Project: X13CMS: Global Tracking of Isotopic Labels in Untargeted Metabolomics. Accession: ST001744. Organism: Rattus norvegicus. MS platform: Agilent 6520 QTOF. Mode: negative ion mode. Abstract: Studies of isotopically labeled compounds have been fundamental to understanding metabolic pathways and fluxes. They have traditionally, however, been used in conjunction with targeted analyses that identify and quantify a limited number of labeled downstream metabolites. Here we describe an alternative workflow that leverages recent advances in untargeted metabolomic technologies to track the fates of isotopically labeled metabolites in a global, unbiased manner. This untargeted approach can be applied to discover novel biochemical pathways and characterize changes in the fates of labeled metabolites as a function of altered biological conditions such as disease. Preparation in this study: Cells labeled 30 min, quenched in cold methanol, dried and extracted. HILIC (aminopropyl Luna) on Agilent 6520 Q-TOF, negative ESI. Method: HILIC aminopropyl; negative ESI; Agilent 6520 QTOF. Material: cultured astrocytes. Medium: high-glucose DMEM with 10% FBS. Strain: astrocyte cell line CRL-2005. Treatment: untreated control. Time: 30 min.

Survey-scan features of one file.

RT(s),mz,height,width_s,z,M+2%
790,697.177,2.5e3,99,-,-
793,413.023,4.9e3,122,-,-
793,134.894,3.6e3,123,-,-
794,435.044,3.9e3,106,-,-
795,115.046,3.2e3,22,-,-
799,214.032,2.5e3,23,-,-
800,487.167,3.0e3,114,-,-
801,261.124,3.0e3,5,-,-
804,735.115,2.4e3,114,-,-
805,437.039,2.5e3,54,-,-
812,167.051,6.3e3,10,-,-
812,388.129,2.4e3,53,-,-
813,132.066,3.8e3,83,-,-
814,415.020,4.7e3,121,-,-
814,228.043,3.3e3,22,-,-
815,359.061,2.8e3,35,-,-
818,544.091,5.0e3,114,-,-
820,357.062,1.2e4,114,-,-
820,879.338,4.4e3,105,1,78
820,808.226,3.7e3,113,-,-
820,356.070,2.6e3,27,-,-
823,806.228,3.7e3,115,1,-
824,559.244,6.8e3,94,1,36
824,298.111,4.9e3,77,-,-
824,294.116,3.6e3,57,-,-
825,617.202,6.8e3,114,-,-
825,488.134,4.2e3,101,-,-
825,690.311,9.0e3,87,1,-
825,486.133,6.2e3,114,-,-
826,619.200,5.1e3,113,-,-
827,194.988,2.4e3,48,-,-
828,225.993,4.5e3,115,-,-
828,169.038,2.9e3,69,-,-
830,223.996,6.5e3,119,-,-
831,193.062,8.1e3,38,1,-
831,303.050,2.4e3,36,-,-
832,260.980,4.0e3,22,-,-
832,692.309,3.4e3,92,-,-
833,131.065,1.0e4,182,-,-
833,267.072,5.4e3,34,-,-
834,167.047,7.6e3,33,-,-
834,115.053,3.5e3,44,-,-
834,230.040,2.6e3,23,-,-
835,228.042,6.0e3,41,-,-
835,419.113,2.7e3,81,-,-
835,202.016,2.4e3,68,-,-
838,438.178,4.5e3,29,-,-
840,207.009,4.1e3,27,-,-
840,599.313,3.7e3,18,1,-
840,108.901,2.9e3,105,-,-
840,619.277,2.5e3,15,-,-
841,436.181,6.5e3,26,-,-
841,372.149,3.2e3,52,-,-
841,496.137,2.8e3,24,-,-
842,597.299,9.6e3,15,1,-
842,219.037,6.5e3,95,-,-
842,420.110,5.2e3,98,-,-
843,52.981,3.1e3,108,-,-
845,98.967,6.5e3,114,-,-
845,836.535,4.7e3,15,-,-
845,214.029,4.6e3,53,-,-
845,494.142,2.7e3,24,-,-
846,333.090,8.6e3,133,-,-
846,834.520,4.8e3,16,1,-
846,810.520,4.3e3,14,1,-
846,209.005,3.2e3,27,-,-
846,275.101,3.0e3,23,-,-
846,812.535,2.4e3,15,1,-
847,786.512,7.8e3,29,1,-
847,604.323,5.1e3,12,1,-
847,365.069,4.6e3,22,-,-
847,363.074,3.7e3,19,-,-
847,788.535,3.6e3,9,1,-
847,309.110,3.6e3,60,-,-
847,304.060,3.1e3,40,-,-
848,760.505,5.2e3,9,1,-
848,758.492,3.5e3,9,1,-
848,388.125,3.1e3,42,-,-
848,330.080,3.1e3,88,-,-
848,571.284,3.0e3,10,-,-
848,201.123,3.0e3,35,-,-
848,331.102,2.6e3,64,-,-
849,484.280,6.9e3,10,1,37
849,241.116,5.6e3,7,-,-
849,281.954,4.8e3,122,-,-
849,283.951,4.6e3,125,-,-
850,251.056,5.0e3,24,1,-
850,288.066,4.2e3,63,-,-
850,339.912,2.5e3,7,-,-
850,291.959,2.5e3,7,-,-
850,312.093,2.4e3,16,-,-
851,220.051,1.2e4,149,-,-
851,130.957,1.0e4,72,-,-
851,457.826,3.1e3,9,-,-
851,274.051,2.8e3,40,-,-
851,305.933,2.8e3,6,-,-
851,459.823,2.7e3,8,-,-
851,247.974,2.4e3,14,-,-
852,222.050,5.0e3,84,-,-
852,132.953,4.1e3,74,-,-
852,341.908,3.5e3,9,-,-
852,517.782,3.5e3,8,-,-
852,515.783,3.4e3,8,-,-
852,575.740,3.2e3,9,-,-
852,573.744,2.9e3,10,-,-
852,303.936,2.8e3,9,-,-
852,245.979,2.8e3,12,-,-
852,691.657,2.4e3,6,-,-
853,865.528,5.7e3,12,-,-
853,633.697,5.4e3,10,-,-
853,631.701,4.4e3,11,-,-
853,635.694,4.2e3,10,-,-
853,871.523,3.9e3,12,-,-
853,751.612,2.6e3,8,-,-
853,144.065,2.4e3,30,-,-
854,867.527,6.2e3,11,1,87
854,873.524,3.0e3,12,-,-
855,210.927,4.3e3,12,-,-
855,863.531,3.5e3,7,-,-
855,99.005,3.2e3,18,-,-
855,875.529,2.5e3,10,-,-
855,208.932,7.7e3,9,-,-
855,319.238,3.7e3,53,-,-
855,117.054,2.9e3,19,-,-
856,74.960,2.4e3,15,-,-
861,448.665,1.0e4,20,-,-
861,72.944,4.0e3,27,-,-
861,532.607,4.0e3,17,-,-
861,332.749,3.5e3,20,-,-
861,530.610,3.2e3,16,-,-
861,791.939,2.4e3,8,-,-
861,646.047,2.4e3,14,-,-
863,503.629,4.8e3,19,-,-
863,785.485,4.8e3,16,-,-
863,499.664,2.9e3,17,-,-
863,882.357,2.8e3,11,-,-
863,1133.280,2.7e3,10,-,-
864,788.482,5.3e3,14,-,-
864,501.636,4.9e3,17,-,-
864,593.561,4.8e3,18,1,-
864,508.621,4.7e3,19,-,-
864,826.406,2.8e3,13,-,-
864,140.975,2.8e3,14,-,-
864,1076.321,2.5e3,16,-,-
864,208.926,2.5e3,9,-,-
865,382.719,1.2e4,21,-,-
865,498.635,1.1e4,19,-,-
865,588.568,8.6e3,15,-,-
865,784.507,5.8e3,18,-,-
865,214.836,5.1e3,21,-,-
865,782.511,4.5e3,18,1,-
865,142.973,2.7e3,15,-,-
865,1132.294,2.6e3,14,-,-
865,788.972,2.4e3,16,-,-
866,167.988,3.2e3,8,-,-
866,497.675,2.9e3,18,-,-
866,1131.777,2.8e3,10,1,76
866,1136.256,2.5e3,8,1,-
866,793.941,2.4e3,14,-,-
866,787.981,2.4e3,14,-,-
867,647.527,1.1e4,17,-,-
867,475.181,4.5e3,10,-,-
867,531.609,3.9e3,16,-,-
867,87.973,3.7e3,15,-,-
867,732.474,3.7e3,20,-,-
867,70.947,3.1e3,17,-,-
867,533.606,2.9e3,16,-,-
867,848.409,2.7e3,16,1,-
867,962.859,2.7e3,13,-,-
868,591.564,1.2e4,17,-,-
868,791.457,1.1e4,17,-,-
868,556.595,7.2e3,19,-,-
868,291.207,4.9e3,50,-,-
868,274.790,4.6e3,21,-,-
868,167.989,3.4e3,8,-,-
868,189.033,3.0e3,4,-,-
868,89.970,2.9e3,14,-,-
868,1130.789,2.4e3,12,2,-
869,589.567,1.2e4,17,-,-
869,789.464,1.2e4,17,-,-
869,790.435,1.0e4,19,-,-
869,650.521,1.0e4,17,-,-
869,787.472,9.1e3,18,-,-
869,707.482,9.0e3,16,-,-
869,181.965,8.1e3,22,-,-
869,592.562,8.0e3,17,-,-
869,646.529,7.1e3,16,-,-
869,800.410,6.9e3,20,-,-
869,566.579,6.3e3,20,-,-
869,674.512,6.1e3,19,-,-
869,709.479,5.6e3,16,1,31
869,675.512,5.0e3,16,-,-
869,390.707,4.3e3,20,-,-
869,587.570,4.3e3,16,-,-
869,591.656,3.9e3,8,-,-
869,645.537,3.8e3,17,-,-
869,183.962,3.2e3,19,-,-
869,791.947,3.0e3,15,-,-
869,297.882,2.9e3,12,-,-
869,1130.301,2.9e3,10,1,-
